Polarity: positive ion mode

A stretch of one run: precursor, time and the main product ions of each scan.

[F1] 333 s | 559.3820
107.0823 10
119.0833 5
123.0390 6
125.0932 16
137.0930 5
139.1101 6
171.1063 8
192.1357 9
207.1376 5
227.1249 12
245.1384 9
251.1095 5
257.2487 6
293.1762 8
303.2496 6
319.2247 10
321.1302 6
324.2647 6
365.2310 10
366.2805 9
367.2360 6
369.2539 6
371.1696 8
372.2075 5
379.3318 7
395.6960 5
399.2343 6
464.2609 6
511.2930 6
523.3903 8
556.3414 8
556.3787 16
557.2750 6
557.3168 21
557.3671 20
559.3815 100

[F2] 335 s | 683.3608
137.1311 4
169.1237 6
177.0976 4
184.0720 4
192.1347 6
199.1355 4
227.1278 5
243.1688 4
245.1411 6
249.1911 4
290.1410 5
296.2407 4
305.1562 5
311.1041 4
321.1078 4
323.1816 4
326.2740 5
357.2078 4
359.2498 4
362.1455 4
363.2949 4
386.2322 4
436.2788 5
474.1901 4
493.2539 4
505.2788 5
510.2848 4
511.3313 5
667.3693 5
679.4430 4
680.4283 14
680.8580 5
681.3519 16
681.3906 15
681.5317 5
683.3618 100

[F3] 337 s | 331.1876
83.0841 45
99.0796 41
109.0983 43
127.0340 61
137.1346 49
165.0891 31
174.0939 35
177.0647 65
217.1060 100
217.1961 41
230.1985 39
234.1947 57
245.1066 43
251.2033 80
254.2872 84
268.2605 31
284.0623 41
299.2615 47
300.1560 73
329.1723 53
329.2646 33

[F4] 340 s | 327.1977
77.0043 42
81.0689 60
89.0598 34
91.0548 33
98.1039 30
99.0761 29
99.1157 34
115.0524 31
135.0797 28
143.0846 36
152.0600 46
153.0699 100
155.1103 29
160.0251 30
164.1114 40
171.1416 43
173.1370 34
185.0240 30
186.0316 54
199.0792 35
202.0552 28
207.1463 41
215.0273 61
216.0284 28
233.0364 76
240.1473 35
287.1075 35
295.1156 29
303.1527 41
306.2321 35
306.7003 37
308.2511 41
309.2083 29
319.1999 41
325.1878 46
325.2743 98

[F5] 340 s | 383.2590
119.0482 16
192.1377 100
193.1411 11

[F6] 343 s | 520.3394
124.9969 8
133.0816 7
135.1152 7
138.1337 5
153.1098 6
155.0714 5
155.1004 6
155.1405 9
160.1219 5
166.0869 6
167.0989 5
175.1028 6
177.1069 5
184.0728 100
185.0715 15
191.1094 5
203.1481 5
214.1155 5
221.1575 5
245.1667 6
247.2079 5
254.1244 6
279.1922 5
329.1002 6
331.1786 5
333.2053 7
406.2509 5
412.7750 5
455.2662 6
467.2932 5
482.7912 5
517.3060 35
517.3723 10
518.3071 16
518.3640 9
520.3341 76

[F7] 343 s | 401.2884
83.0875 2
107.0838 2
118.0614 2
131.0821 3
135.1081 3
142.0430 2
147.0780 2
189.1655 2
192.1152 2
192.1370 6
208.1346 3
210.0615 4
214.1201 52
220.0685 2
229.1259 11
237.0816 4
249.1089 2
255.1078 3
255.2152 2
281.2543 2
283.2562 2
306.6737 3
307.1827 2
315.6809 5
316.1801 4
322.2674 3
330.2072 2
337.2331 3
363.2548 2
365.1441 2
367.0014 3
371.2070 2
399.2357 3
399.2599 4
399.3111 13
401.2889 100

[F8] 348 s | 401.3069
107.0869 10
121.1093 6
145.1005 5
160.0233 5
161.1010 5
185.1321 6
192.1332 7
201.1602 6
206.0962 5
211.1404 5
214.1203 100
217.1925 5
220.1121 5
229.1230 27
234.1537 6
265.1584 7
268.2604 6
271.1186 5
282.2766 11
286.2230 5
299.0628 5
306.6764 9
307.1890 6
307.2374 5
313.1531 6
315.1685 6
315.6858 12
323.2535 5
333.2788 6
339.2594 7
359.1836 6
365.2759 8
388.2174 5
398.7393 5
399.2442 21
401.3052 71

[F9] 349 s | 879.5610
90.0578 3
131.0639 3
133.0814 4
177.1130 3
183.0904 2
185.0953 3
191.1053 3
192.0709 2
192.1374 6
215.1275 3
219.1508 3
227.1237 4
239.1724 3
253.1420 3
253.1896 3
256.1624 2
307.2675 3
381.2193 3
472.2238 3
581.3031 3
633.3287 3
690.8878 3
781.5125 5
781.5569 3
782.5344 7
795.5422 3
860.4965 3
875.5313 11
876.0035 3
876.4827 4
876.5364 6
877.0343 4
877.4878 6
877.5510 12
877.8690 3
879.5670 100

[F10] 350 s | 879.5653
133.0870 3
161.1363 3
165.0832 3
171.0979 5
184.0135 3
191.1068 4
192.1376 7
233.1345 3
234.0812 4
275.1967 4
279.1452 3
287.2047 3
291.1901 3
307.2061 3
307.2639 12
363.2456 3
434.2571 3
443.2563 4
449.2497 3
517.3208 3
549.2872 3
552.2546 3
561.3536 3
710.6308 3
778.3677 4
781.5292 10
800.1609 3
807.6995 4
840.5009 4
853.4883 3
875.5344 8
875.5738 5
876.4756 6
876.5423 9
877.5337 13
879.5630 100

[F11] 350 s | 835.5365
79.0537 3
111.0780 4
119.0537 3
177.1159 3
187.1470 3
192.1361 4
193.1177 3
211.0898 3
307.2619 9
310.2175 3
335.2219 3
371.2093 4
399.3036 5
435.3008 3
447.2138 4
532.7871 4
535.3056 4
537.2892 5
545.7689 4
582.3093 3
644.4154 4
719.4878 6
732.3457 3
737.5006 10
738.1660 3
739.5149 4
817.4796 4
827.2079 4
831.4661 4
831.5161 8
831.6150 5
832.4985 7
833.4607 16
833.5240 10
834.0351 3
835.5377 100

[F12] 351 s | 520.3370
86.0966 7
104.1046 18
109.0247 6
133.1231 7
135.1198 7
161.1272 5
164.1506 8
169.1246 6
173.0789 7
173.0992 7
174.9348 6
177.1125 7
181.1111 6
184.0717 81
192.1385 5
199.0323 6
203.0531 5
257.1151 5
263.2308 5
273.1284 5
307.2595 5
319.1777 5
337.2782 12
391.2016 5
401.2510 6
419.2242 7
460.2711 5
472.7697 5
503.3508 7
505.3334 8
517.3190 42
517.3752 6
517.8166 15
518.3165 23
518.3558 7
520.3413 100
